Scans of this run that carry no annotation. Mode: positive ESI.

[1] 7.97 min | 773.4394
#1 337.1046 <18>
#2 459.3235 <100>
#3 460.3242 <23>
#4 461.3333 <5>
#5 773.4373 <6>

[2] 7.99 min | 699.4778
#1 115.0750 <3>
#2 117.0923 <5>
#3 186.1186 <3>
#4 215.1432 <3>
#5 233.1755 <4>
#6 244.1658 <4>
#7 447.2966 <4>
#8 696.9954 <14>
#9 697.5050 <12>
#10 699.4770 <100>

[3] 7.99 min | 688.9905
#1 81.0320 <21>
#2 99.0796 <28>
#3 117.0904 <100>
#4 175.1328 <50>
#5 186.1237 <64>
#6 215.1443 <42>
#7 233.1728 <34>
#8 244.1666 <15>
#9 479.2652 <15>
#10 505.3344 <16>

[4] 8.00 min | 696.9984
#1 117.0908 <53>
#2 175.1305 <34>
#3 186.1237 <26>
#4 215.1440 <40>
#5 244.1712 <25>
#6 273.1872 <29>
#7 302.2035 <18>
#8 688.4786 <17>
#9 688.9850 <21>
#10 696.9962 <100>

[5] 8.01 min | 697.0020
#1 117.0898 <42>
#2 175.1317 <81>
#3 186.1252 <25>
#4 215.1441 <52>
#5 233.1767 <45>
#6 273.1831 <33>
#7 302.7013 <26>
#8 447.2909 <27>
#9 694.5149 <35>
#10 696.9986 <100>

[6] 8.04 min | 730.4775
#1 133.0860 <11>
#2 177.1103 <7>
#3 699.9750 <12>
#4 713.5700 <8>
#5 719.9924 <10>
#6 727.4833 <9>
#7 727.5556 <7>
#8 728.0009 <34>
#9 728.5022 <46>
#10 730.4807 <100>

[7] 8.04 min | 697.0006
#1 115.0755 <23>
#2 117.0895 <41>
#3 175.1283 <25>
#4 215.1454 <31>
#5 244.1643 <28>
#6 302.2115 <30>
#7 311.2982 <27>
#8 505.3346 <25>
#9 563.3746 <25>
#10 697.0031 <100>

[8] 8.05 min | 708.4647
#1 365.1368 <32>
#2 671.5690 <2>
#3 697.3861 <2>
#4 697.4728 <3>
#5 697.9782 <5>
#6 705.4880 <6>
#7 705.6184 <3>
#8 705.9850 <30>
#9 706.4912 <35>
#10 708.4675 <100>

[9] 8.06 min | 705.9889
#1 89.0604 <44>
#2 133.0848 <38>
#3 298.1699 <20>
#4 365.1385 <96>
#5 366.1344 <26>
#6 537.3926 <20>
#7 697.9808 <31>
#8 702.5367 <22>
#9 703.5105 <66>
#10 705.9869 <100>

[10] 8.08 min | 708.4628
#1 333.0291 <8>
#2 337.1094 <9>
#3 365.1360 <100>
#4 366.1378 <17>
#5 651.3287 <8>
#6 705.3889 <16>
#7 705.9927 <30>
#8 706.3855 <11>
#9 706.4892 <35>
#10 708.4622 <68>

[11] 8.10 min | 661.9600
#1 87.0400 <15>
#2 101.0739 <15>
#3 133.0883 <19>
#4 210.1201 <13>
#5 650.9598 <18>
#6 653.4457 <17>
#7 658.4879 <14>
#8 659.4379 <16>
#9 659.4883 <30>
#10 661.9611 <100>

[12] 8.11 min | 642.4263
#1 89.0573 <3>
#2 133.0856 <5>
#3 144.0759 <4>
#4 177.1107 <5>
#5 421.2458 <4>
#6 631.9548 <3>
#7 639.9506 <24>
#8 640.4112 <44>
#9 640.9142 <33>
#10 642.4268 <100>

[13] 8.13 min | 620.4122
#1 85.1027 <4>
#2 87.0454 <11>
#3 117.0903 <7>
#4 133.0877 <6>
#5 144.0760 <4>
#6 609.4231 <9>
#7 609.9254 <8>
#8 617.9330 <24>
#9 618.4363 <18>
#10 620.4127 <100>

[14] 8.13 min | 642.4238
#1 337.1034 <9>
#2 631.4213 <3>
#3 638.4182 <3>
#4 639.9507 <14>
#5 640.4092 <85>
#6 640.9140 <69>
#7 642.4255 <100>

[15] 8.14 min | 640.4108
#1 87.0429 <13>
#2 99.0818 <4>
#3 325.2009 <6>
#4 337.1056 <6>
#5 361.7406 <4>
#6 628.9767 <4>
#7 637.4362 <4>
#8 637.9415 <17>
#9 638.4431 <11>
#10 640.4091 <100>

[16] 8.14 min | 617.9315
#1 87.0428 <54>
#2 117.0925 <30>
#3 133.0876 <20>
#4 177.1138 <26>
#5 609.4191 <28>
#6 610.4215 <15>
#7 615.4631 <22>
#8 615.5762 <15>
#9 616.4233 <17>
#10 617.9370 <100>

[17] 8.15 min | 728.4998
#1 117.0922 <8>
#2 186.1207 <4>
#3 215.1477 <6>
#4 337.1049 <5>
#5 724.6048 <5>
#6 725.4778 <5>
#7 725.6038 <6>
#8 726.0219 <11>
#9 726.5240 <13>
#10 728.4998 <100>

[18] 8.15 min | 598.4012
#1 85.1011 <2>
#2 89.0581 <6>
#3 133.0855 <4>
#4 177.1130 <3>
#5 587.4130 <9>
#6 587.8964 <5>
#7 588.9106 <2>
#8 595.9218 <10>
#9 596.4268 <9>
#10 598.4009 <100>

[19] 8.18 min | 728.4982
#1 117.0892 <5>
#2 175.1330 <5>
#3 186.1239 <4>
#4 233.1765 <6>
#5 244.1666 <5>
#6 291.2190 <3>
#7 331.2161 <3>
#8 726.0191 <13>
#9 726.5198 <10>
#10 728.4997 <100>

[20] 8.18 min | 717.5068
#1 99.0811 <22>
#2 117.0896 <100>
#3 175.1317 <58>
#4 186.1245 <64>
#5 215.1465 <31>
#6 233.1752 <56>
#7 244.1673 <22>
#8 273.1901 <36>
#9 447.2947 <30>
#10 563.3705 <22>

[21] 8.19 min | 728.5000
#1 117.0919 <6>
#2 175.1320 <4>
#3 244.1688 <3>
#4 273.1862 <3>
#5 447.2918 <3>
#6 563.3799 <2>
#7 724.9773 <2>
#8 726.0170 <13>
#9 726.5236 <12>
#10 728.4986 <100>

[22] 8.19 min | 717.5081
#1 117.0895 <100>
#2 175.1334 <64>
#3 186.1221 <68>
#4 215.1461 <86>
#5 233.1753 <89>
#6 244.1665 <64>
#7 273.1869 <46>
#8 302.2090 <41>
#9 389.2510 <40>
#10 447.2918 <45>

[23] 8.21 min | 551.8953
#1 89.0600 <73>
#2 166.0890 <31>
#3 177.1134 <68>
#4 221.1408 <37>
#5 232.1273 <37>
#6 417.2329 <52>
#7 543.3855 <100>
#8 543.8858 <61>
#9 544.3832 <51>
#10 551.8974 <99>

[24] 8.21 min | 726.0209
#1 117.0905 <82>
#2 175.1328 <60>
#3 244.1658 <51>
#4 273.1894 <39>
#5 447.2947 <35>
#6 717.5101 <40>
#7 722.5883 <50>
#8 723.3908 <31>
#9 724.4739 <35>
#10 726.0178 <100>

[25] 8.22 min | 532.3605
#1 89.0602 <5>
#2 144.0775 <3>
#3 177.1105 <5>
#4 210.1187 <4>
#5 395.2260 <4>
#6 521.3659 <7>
#7 521.8671 <4>
#8 529.8781 <7>
#9 530.3699 <6>
#10 532.3596 <100>

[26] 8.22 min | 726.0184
#1 115.0735 <39>
#2 117.0898 <52>
#3 175.1349 <62>
#4 244.1650 <47>
#5 722.5931 <38>
#6 723.3884 <83>
#7 723.5890 <47>
#8 724.3976 <38>
#9 724.4731 <43>
#10 726.0251 <100>

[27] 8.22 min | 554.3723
#1 89.0571 <6>
#2 276.1587 <6>
#3 295.6812 <6>
#4 417.2383 <6>
#5 543.3845 <7>
#6 551.6293 <21>
#7 551.8973 <6>
#8 552.3902 <15>
#9 552.6488 <6>
#10 554.3717 <100>

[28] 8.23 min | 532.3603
#1 133.0858 <6>
#2 210.1187 <5>
#3 232.1340 <5>
#4 254.1478 <4>
#5 395.2312 <7>
#6 521.3693 <9>
#7 521.8638 <8>
#8 529.8823 <7>
#9 530.3836 <10>
#10 532.3605 <100>

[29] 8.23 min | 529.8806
#1 89.0584 <64>
#2 133.0868 <97>
#3 188.1083 <93>
#4 210.1187 <65>
#5 232.1264 <47>
#6 253.2859 <44>
#7 384.2344 <50>
#8 395.2195 <100>
#9 521.3693 <77>
#10 521.8557 <73>

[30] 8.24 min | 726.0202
#1 99.0802 <23>
#2 117.0907 <35>
#3 175.1324 <28>
#4 331.2265 <26>
#5 447.2903 <26>
#6 563.3699 <23>
#7 723.3989 <47>
#8 723.5401 <25>
#9 724.3976 <24>
#10 726.0257 <100>

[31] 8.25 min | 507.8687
#1 133.0855 <100>
#2 144.0811 <33>
#3 177.1162 <29>
#4 210.1165 <29>
#5 254.1393 <24>
#6 298.6806 <23>
#7 373.2133 <42>
#8 373.7193 <24>
#9 499.3572 <68>
#10 505.3981 <29>

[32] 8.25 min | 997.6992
#1 131.0688 <2>
#2 133.0853 <3>
#3 337.1038 <3>
#4 508.3100 <3>
#5 813.5681 <3>
#6 993.7408 <5>
#7 994.7343 <7>
#8 995.6475 <3>
#9 995.7202 <3>
#10 997.7064 <100>

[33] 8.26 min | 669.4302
#1 81.0316 <5>
#2 87.0446 <29>
#3 101.0690 <5>
#4 200.1234 <4>
#5 203.1321 <10>
#6 229.1440 <4>
#7 646.4266 <7>
#8 666.9523 <32>
#9 667.4533 <16>
#10 669.4326 <100>

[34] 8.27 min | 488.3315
#1 89.0576 <5>
#2 133.0862 <6>
#3 169.9322 <6>
#4 177.1127 <7>
#5 188.1124 <5>
#6 233.1175 <5>
#7 351.2093 <8>
#8 411.3733 <8>
#9 477.3498 <10>
#10 488.3345 <100>

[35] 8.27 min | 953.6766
#1 121.1040 <2>
#2 153.0942 <2>
#3 159.0733 <2>
#4 223.2055 <2>
#5 266.1617 <2>
#6 374.9908 <2>
#7 949.6641 <3>
#8 949.7278 <9>
#9 950.7217 <3>
#10 953.6774 <100>

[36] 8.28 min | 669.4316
#1 87.0438 <20>
#2 200.1245 <9>
#3 203.1264 <3>
#4 229.1426 <6>
#5 261.1781 <3>
#6 287.1881 <3>
#7 666.9546 <22>
#8 667.0128 <3>
#9 667.4603 <26>
#10 669.4294 <100>

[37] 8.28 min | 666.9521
#1 81.0304 <20>
#2 87.0440 <100>
#3 117.0944 <26>
#4 145.0852 <17>
#5 200.1226 <14>
#6 233.1735 <17>
#7 404.7834 <15>
#8 664.4510 <19>
#9 664.9363 <19>
#10 666.9479 <90>

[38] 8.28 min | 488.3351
#1 166.0922 <12>
#2 221.1398 <8>
#3 233.1108 <14>
#4 266.9815 <7>
#5 289.0628 <6>
#6 336.2673 <6>
#7 411.3753 <8>
#8 449.1000 <7>
#9 481.2588 <9>
#10 488.3327 <100>

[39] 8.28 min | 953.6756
#1 131.0788 <4>
#2 325.2149 <3>
#3 337.1080 <4>
#4 443.1517 <3>
#5 839.1852 <3>
#6 949.7110 <3>
#7 950.7416 <5>
#8 951.6262 <4>
#9 951.6854 <3>
#10 953.6732 <100>

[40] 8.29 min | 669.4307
#1 81.0309 <3>
#2 87.0441 <21>
#3 117.0882 <3>
#4 200.1251 <4>
#5 229.1395 <3>
#6 287.1841 <4>
#7 646.9311 <2>
#8 666.9559 <30>
#9 667.4531 <23>
#10 669.4330 <100>

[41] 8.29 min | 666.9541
#1 87.0437 <99>
#2 175.1304 <13>
#3 203.1257 <27>
#4 261.1666 <12>
#5 287.1850 <18>
#6 325.1715 <12>
#7 663.4628 <27>
#8 664.4639 <27>
#9 665.4266 <15>
#10 666.9554 <100>

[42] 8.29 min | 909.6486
#1 135.1201 <2>
#2 665.6077 <2>
#3 669.4564 <2>
#4 890.0762 <2>
#5 905.6983 <6>
#6 906.6920 <2>
#7 907.5342 <2>
#8 907.5832 <2>
#9 907.7028 <2>
#10 909.6488 <100>

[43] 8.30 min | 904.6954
#1 87.0441 <27>
#2 123.1181 <18>
#3 133.0927 <34>
#4 161.1260 <22>
#5 177.1109 <41>
#6 393.3020 <18>
#7 599.4277 <18>
#8 900.4500 <19>
#9 902.6151 <27>
#10 904.6958 <100>

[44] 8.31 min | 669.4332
#1 87.0443 <16>
#2 99.0782 <4>
#3 164.9268 <4>
#4 200.1206 <5>
#5 287.1884 <6>
#6 337.1040 <3>
#7 646.4374 <6>
#8 666.9528 <31>
#9 667.4560 <22>
#10 669.4305 <100>

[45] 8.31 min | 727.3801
#1 175.1356 <8>
#2 185.1182 <8>
#3 337.1046 <100>
#4 338.1084 <20>
#5 339.1107 <7>
#6 563.3779 <7>
#7 724.3864 <8>
#8 725.0112 <7>
#9 725.4008 <9>
#10 725.5221 <15>

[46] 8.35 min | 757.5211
#1 117.0923 <6>
#2 175.1322 <6>
#3 302.2069 <2>
#4 331.2301 <2>
#5 365.1385 <2>
#6 679.4548 <2>
#7 747.0258 <2>
#8 755.0393 <16>
#9 755.5463 <12>
#10 757.5201 <100>

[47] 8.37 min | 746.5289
#1 117.0910 <100>
#2 175.1334 <66>
#3 186.1237 <48>
#4 215.1453 <62>
#5 233.1753 <28>
#6 244.1665 <49>
#7 273.1866 <50>
#8 447.2990 <25>
#9 621.4155 <23>
#10 737.5073 <26>

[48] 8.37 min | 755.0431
#1 117.0904 <35>
#2 175.1328 <31>
#3 186.1246 <13>
#4 215.1430 <17>
#5 244.1671 <14>
#6 365.1353 <15>
#7 505.3297 <19>
#8 737.4997 <14>
#9 746.5305 <16>
#10 755.0397 <100>

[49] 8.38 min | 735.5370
#1 99.0782 <14>
#2 101.0956 <10>
#3 117.0915 <34>
#4 166.1267 <12>
#5 175.1329 <44>
#6 204.1553 <31>
#7 233.1755 <49>
#8 262.1977 <23>
#9 291.2177 <23>
#10 733.5435 <100>

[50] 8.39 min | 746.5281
#1 117.0906 <100>
#2 175.1332 <61>
#3 186.1236 <71>
#4 215.1465 <88>
#5 233.1758 <42>
#6 244.1669 <63>
#7 273.1848 <47>
#8 302.2079 <34>
#9 389.2498 <30>
#10 505.3355 <26>

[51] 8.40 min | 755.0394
#1 99.0803 <16>
#2 117.0893 <32>
#3 175.1334 <22>
#4 233.1751 <16>
#5 244.1687 <20>
#6 273.1881 <16>
#7 505.3358 <20>
#8 563.3774 <20>
#9 621.4148 <17>
#10 755.0404 <100>

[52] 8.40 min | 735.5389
#1 87.0457 <24>
#2 99.0793 <28>
#3 117.0903 <85>
#4 166.1283 <30>
#5 175.1317 <81>
#6 204.1540 <39>
#7 233.1749 <94>
#8 262.1992 <40>
#9 291.2183 <25>
#10 733.5444 <100>

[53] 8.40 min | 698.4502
#1 87.0445 <21>
#2 226.1214 <4>
#3 229.1421 <6>
#4 258.1749 <3>
#5 337.1080 <4>
#6 675.9523 <6>
#7 695.9753 <28>
#8 696.4215 <4>
#9 696.4785 <15>
#10 698.4503 <100>

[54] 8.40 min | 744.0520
#1 99.0801 <53>
#2 117.0923 <100>
#3 175.1328 <82>
#4 186.1233 <64>
#5 215.1463 <67>
#6 244.1668 <52>
#7 273.1885 <81>
#8 389.2455 <50>
#9 447.2877 <53>
#10 621.4219 <56>

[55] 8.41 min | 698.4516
#1 81.0325 <4>
#2 87.0445 <16>
#3 117.0921 <4>
#4 200.1205 <6>
#5 203.1305 <5>
#6 258.1649 <5>
#7 299.1491 <4>
#8 695.9738 <30>
#9 696.4796 <14>
#10 698.4504 <100>

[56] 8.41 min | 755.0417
#1 117.0888 <27>
#2 175.1357 <19>
#3 244.1647 <21>
#4 389.2506 <23>
#5 447.2943 <54>
#6 505.3345 <24>
#7 563.3737 <20>
#8 621.4143 <21>
#9 737.5047 <22>
#10 755.0453 <100>

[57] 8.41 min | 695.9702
#1 87.0434 <100>
#2 99.0829 <9>
#3 175.1273 <11>
#4 200.1223 <20>
#5 229.1447 <9>
#6 337.1078 <9>
#7 341.1951 <20>
#8 693.4906 <21>
#9 693.5490 <9>
#10 695.9772 <93>

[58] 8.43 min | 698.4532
#1 87.0445 <17>
#2 145.0857 <3>
#3 200.1228 <3>
#4 203.1277 <4>
#5 229.1445 <5>
#6 675.4506 <5>
#7 695.0015 <4>
#8 695.9709 <24>
#9 696.4716 <23>
#10 698.4526 <100>

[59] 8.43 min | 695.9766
#1 81.0315 <16>
#2 87.0431 <70>
#3 88.0464 <10>
#4 200.1201 <22>
#5 346.2437 <10>
#6 675.4488 <20>
#7 675.9479 <16>
#8 693.4896 <21>
#9 693.9931 <22>
#10 695.9747 <100>

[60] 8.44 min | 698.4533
#1 87.0440 <24>
#2 200.1219 <6>
#3 229.1412 <4>
#4 258.1649 <4>
#5 287.1780 <3>
#6 675.4509 <4>
#7 675.9577 <4>
#8 695.9767 <29>
#9 696.4736 <27>
#10 698.4525 <100>

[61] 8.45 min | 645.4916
#1 87.0441 <11>
#2 233.1803 <9>
#3 252.7363 <6>
#4 291.8615 <6>
#5 337.1096 <31>
#6 480.2875 <7>
#7 642.4221 <7>
#8 643.4139 <6>
#9 643.4796 <9>
#10 645.4899 <100>

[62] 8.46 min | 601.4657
#1 87.0434 <5>
#2 134.1208 <4>
#3 175.1314 <8>
#4 189.1617 <5>
#5 204.1603 <4>
#6 365.1267 <6>
#7 536.5165 <4>
#8 598.3484 <5>
#9 598.4890 <7>
#10 601.4615 <100>

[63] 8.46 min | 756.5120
#1 117.0904 <18>
#2 233.1765 <10>
#3 244.1636 <7>
#4 337.1062 <8>
#5 389.2605 <8>
#6 447.2947 <8>
#7 679.4493 <8>
#8 754.0388 <14>
#9 754.5338 <12>
#10 756.5140 <100>

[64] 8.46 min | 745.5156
#1 115.0732 <79>
#2 117.0907 <100>
#3 175.1358 <83>
#4 185.1167 <67>
#5 215.1456 <88>
#6 244.1697 <66>
#7 302.2103 <83>
#8 742.5013 <79>
#9 743.0022 <86>
#10 745.5113 <100>

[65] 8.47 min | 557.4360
#1 87.0451 <4>
#2 180.1033 <5>
#3 190.8954 <4>
#4 220.9260 <4>
#5 225.1725 <4>
#6 242.2825 <6>
#7 554.3596 <7>
#8 554.4326 <5>
#9 555.4209 <8>
#10 557.4379 <100>

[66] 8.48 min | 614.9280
#1 99.0835 <34>
#2 177.1206 <36>
#3 235.1619 <27>
#4 264.1785 <34>
#5 293.2016 <35>
#6 611.3967 <34>
#7 611.8896 <100>
#8 612.3793 <64>
#9 613.3354 <28>
#10 614.9296 <86>

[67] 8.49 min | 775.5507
#1 101.0973 <25>
#2 117.0900 <100>
#3 175.1335 <43>
#4 186.1200 <19>
#5 215.1481 <37>
#6 233.1721 <23>
#7 244.1681 <23>
#8 273.1859 <32>
#9 302.2137 <26>
#10 773.5732 <29>

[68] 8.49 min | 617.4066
#1 87.0450 <7>
#2 117.0899 <7>
#3 175.1335 <8>
#4 186.1268 <10>
#5 235.1628 <11>
#6 614.4103 <7>
#7 614.9263 <10>
#8 615.4115 <11>
#9 615.4837 <10>
#10 617.4128 <100>

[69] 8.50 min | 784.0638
#1 115.0733 <14>
#2 117.0923 <35>
#3 175.1314 <43>
#4 186.1227 <14>
#5 233.1753 <27>
#6 337.1021 <15>
#7 365.1325 <19>
#8 389.2611 <15>
#9 781.5867 <26>
#10 784.0659 <100>

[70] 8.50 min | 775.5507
#1 101.0938 <27>
#2 117.0895 <100>
#3 175.1331 <63>
#4 176.1339 <28>
#5 186.1233 <28>
#6 215.1434 <33>
#7 233.1754 <40>
#8 244.1662 <49>
#9 273.1852 <28>
#10 331.2343 <29>

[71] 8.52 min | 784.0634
#1 87.0451 <12>
#2 117.0911 <45>
#3 186.1257 <14>
#4 244.1718 <19>
#5 331.2176 <21>
#6 389.2502 <23>
#7 563.3726 <14>
#8 776.5480 <17>
#9 782.0935 <12>
#10 784.0619 <100>

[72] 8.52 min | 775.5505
#1 81.0306 <21>
#2 117.0905 <100>
#3 175.1343 <49>
#4 186.1252 <34>
#5 215.1460 <51>
#6 233.1752 <26>
#7 244.1657 <25>
#8 273.1874 <36>
#9 302.2083 <20>
#10 505.3271 <18>

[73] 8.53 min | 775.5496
#1 99.0799 <22>
#2 115.0751 <18>
#3 117.0917 <100>
#4 175.1351 <74>
#5 186.1266 <48>
#6 215.1462 <31>
#7 233.1754 <39>
#8 244.1673 <32>
#9 273.1869 <35>
#10 621.4154 <21>

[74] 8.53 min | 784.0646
#1 117.0917 <39>
#2 175.1330 <20>
#3 233.1764 <15>
#4 273.1866 <14>
#5 389.2551 <13>
#6 505.3271 <12>
#7 737.5052 <13>
#8 775.5505 <12>
#9 776.0551 <12>
#10 784.0618 <100>

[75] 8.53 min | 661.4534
#1 81.0317 <5>
#2 99.0816 <8>
#3 117.0926 <5>
#4 157.1208 <6>
#5 206.1425 <8>
#6 235.1630 <5>
#7 302.7157 <4>
#8 658.9780 <7>
#9 659.4765 <17>
#10 661.4517 <100>

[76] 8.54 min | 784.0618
#1 101.0960 <13>
#2 117.0895 <20>
#3 175.1331 <14>
#4 215.1418 <16>
#5 233.1752 <12>
#6 331.2305 <12>
#7 447.2921 <15>
#8 563.3754 <14>
#9 679.4642 <13>
#10 784.0647 <100>

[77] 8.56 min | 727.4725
#1 87.0434 <21>
#2 157.1201 <4>
#3 175.1348 <3>
#4 203.1268 <3>
#5 233.1743 <4>
#6 258.1654 <3>
#7 704.4685 <5>
#8 724.9956 <22>
#9 725.4978 <21>
#10 727.4749 <100>

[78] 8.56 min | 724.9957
#1 87.0439 <100>
#2 117.0920 <21>
#3 175.1306 <14>
#4 200.1205 <18>
#5 704.4653 <14>
#6 705.4773 <15>
#7 721.5222 <13>
#8 722.5127 <17>
#9 723.0123 <24>
#10 724.9995 <86>

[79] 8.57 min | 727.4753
#1 87.0441 <16>
#2 117.0927 <5>
#3 200.1230 <3>
#4 203.1244 <3>
#5 287.1866 <4>
#6 337.1172 <3>
#7 704.4708 <3>
#8 724.9969 <38>
#9 725.5001 <23>
#10 727.4750 <100>

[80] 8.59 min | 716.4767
#1 81.0299 <18>
#2 87.0430 <100>
#3 117.0887 <20>
#4 145.0846 <18>
#5 200.1208 <22>
#6 203.1302 <28>
#7 229.1418 <12>
#8 233.1772 <15>
#9 261.1666 <11>
#10 713.5165 <11>

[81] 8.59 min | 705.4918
#1 87.0425 <42>
#2 117.0909 <11>
#3 175.1334 <29>
#4 184.8868 <11>
#5 223.0666 <20>
#6 359.0327 <11>
#7 365.1334 <100>
#8 366.1370 <27>
#9 703.4762 <11>
#10 703.5284 <11>

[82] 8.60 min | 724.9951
#1 81.0314 <12>
#2 87.0430 <52>
#3 117.0902 <13>
#4 145.0868 <13>
#5 203.1266 <15>
#6 229.1448 <14>
#7 704.4767 <17>
#8 722.5159 <31>
#9 723.0218 <15>
#10 724.9969 <100>

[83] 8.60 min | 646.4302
#1 81.0305 <9>
#2 87.0447 <10>
#3 99.0791 <12>
#4 117.0930 <7>
#5 157.1267 <7>
#6 215.1628 <7>
#7 337.1061 <100>
#8 643.9503 <24>
#9 644.4502 <8>
#10 646.4249 <83>

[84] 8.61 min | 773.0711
#1 115.0765 <51>
#2 117.0908 <95>
#3 175.1337 <100>
#4 186.1257 <56>
#5 215.1466 <41>
#6 233.1771 <34>
#7 244.1673 <89>
#8 273.1882 <53>
#9 302.2077 <43>
#10 447.2961 <46>

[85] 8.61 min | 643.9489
#1 99.0799 <42>
#2 157.1260 <74>
#3 264.1838 <56>
#4 311.1322 <38>
#5 337.1085 <41>
#6 640.3428 <47>
#7 640.4087 <94>
#8 640.9114 <81>
#9 641.4156 <100>
#10 643.9462 <62>

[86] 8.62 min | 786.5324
#1 175.1343 <3>
#2 215.1439 <2>
#3 233.1744 <2>
#4 244.1650 <3>
#5 776.0530 <2>
#6 783.0567 <4>
#7 783.5617 <3>
#8 784.0662 <17>
#9 784.5649 <13>
#10 786.5410 <100>

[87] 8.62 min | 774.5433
#1 115.0764 <59>
#2 117.0904 <100>
#3 175.1344 <67>
#4 186.1243 <91>
#5 215.1462 <71>
#6 233.1742 <60>
#7 244.1653 <50>
#8 273.1863 <71>
#9 331.2143 <54>
#10 447.2953 <58>

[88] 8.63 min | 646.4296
#1 99.0822 <7>
#2 157.1234 <8>
#3 163.1260 <4>
#4 189.1307 <5>
#5 337.0426 <5>
#6 337.1063 <81>
#7 522.7348 <4>
#8 643.9539 <30>
#9 644.4551 <15>
#10 646.4268 <100>

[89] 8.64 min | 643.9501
#1 157.1159 <28>
#2 226.8815 <21>
#3 337.1029 <42>
#4 467.3737 <21>
#5 623.9279 <40>
#6 640.4025 <74>
#7 640.9204 <79>
#8 641.4135 <69>
#9 641.4838 <35>
#10 643.9491 <100>

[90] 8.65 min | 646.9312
#1 157.1202 <6>
#2 175.1327 <5>
#3 233.1780 <5>
#4 264.1851 <11>
#5 337.1045 <100>
#6 338.1041 <10>
#7 643.9460 <19>
#8 644.4479 <16>
#9 644.9521 <9>
#10 646.9310 <71>

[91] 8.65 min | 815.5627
#1 87.0421 <6>
#2 117.0938 <10>
#3 273.1799 <5>
#4 337.1009 <8>
#5 380.2554 <6>
#6 727.9752 <5>
#7 812.5825 <5>
#8 813.0816 <13>
#9 813.5752 <15>
#10 815.5623 <100>

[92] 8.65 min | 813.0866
#1 117.0912 <60>
#2 215.1490 <34>
#3 233.1782 <28>
#4 234.1709 <24>
#5 337.1050 <40>
#6 409.2671 <25>
#7 447.2926 <36>
#8 467.8192 <22>
#9 796.5373 <22>
#10 813.0859 <100>

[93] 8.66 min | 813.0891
#1 117.0916 <61>
#2 157.1214 <34>
#3 186.1298 <24>
#4 389.2653 <25>
#5 447.2890 <23>
#6 505.3399 <23>
#7 621.4169 <28>
#8 727.9768 <22>
#9 809.4382 <22>
#10 813.0873 <100>

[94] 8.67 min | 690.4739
#1 81.0316 <6>
#2 101.0976 <9>
#3 207.1525 <7>
#4 360.2621 <6>
#5 469.3105 <8>
#6 687.1447 <9>
#7 687.5128 <7>
#8 687.9746 <15>
#9 688.5060 <11>
#10 690.4743 <100>

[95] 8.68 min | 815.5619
#1 101.0955 <4>
#2 117.0909 <8>
#3 175.1328 <7>
#4 215.1447 <3>
#5 244.1651 <3>
#6 273.1866 <4>
#7 447.2951 <3>
#8 813.0850 <23>
#9 813.5834 <15>
#10 815.5623 <100>

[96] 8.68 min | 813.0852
#1 117.0904 <30>
#2 175.1328 <25>
#3 233.1770 <23>
#4 244.1647 <21>
#5 313.1978 <14>
#6 447.2911 <22>
#7 563.3795 <23>
#8 727.4645 <15>
#9 809.5228 <17>
#10 813.0864 <100>

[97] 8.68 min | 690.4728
#1 157.1231 <6>
#2 177.1222 <14>
#3 206.1401 <10>
#4 215.1450 <7>
#5 264.1822 <10>
#6 686.7930 <10>
#7 687.1469 <6>
#8 688.0060 <7>
#9 688.4954 <17>
#10 690.4708 <100>

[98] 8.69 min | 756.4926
#1 87.0433 <19>
#2 331.2297 <3>
#3 337.1018 <14>
#4 704.4673 <4>
#5 733.4925 <7>
#6 733.9907 <4>
#7 752.5303 <4>
#8 754.0165 <22>
#9 754.5193 <28>
#10 756.4953 <100>

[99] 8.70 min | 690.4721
#1 87.0440 <11>
#2 157.1220 <11>
#3 235.1644 <7>
#4 274.1943 <4>
#5 338.1089 <4>
#6 659.4459 <4>
#7 679.4625 <4>
#8 687.9852 <15>
#9 688.4927 <7>
#10 690.4718 <100>

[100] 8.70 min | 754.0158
#1 87.0425 <78>
#2 117.0917 <10>
#3 200.1210 <13>
#4 256.1602 <10>
#5 337.1048 <53>
#6 365.1301 <10>
#7 733.4968 <15>
#8 733.9883 <14>
#9 751.5398 <24>
#10 754.0165 <100>

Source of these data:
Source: Homo sapiens
Instrument: maXis
Material: feces
Data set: Danone fermentation study
Keywords: fecal, fermentation, fermented foods
Accession: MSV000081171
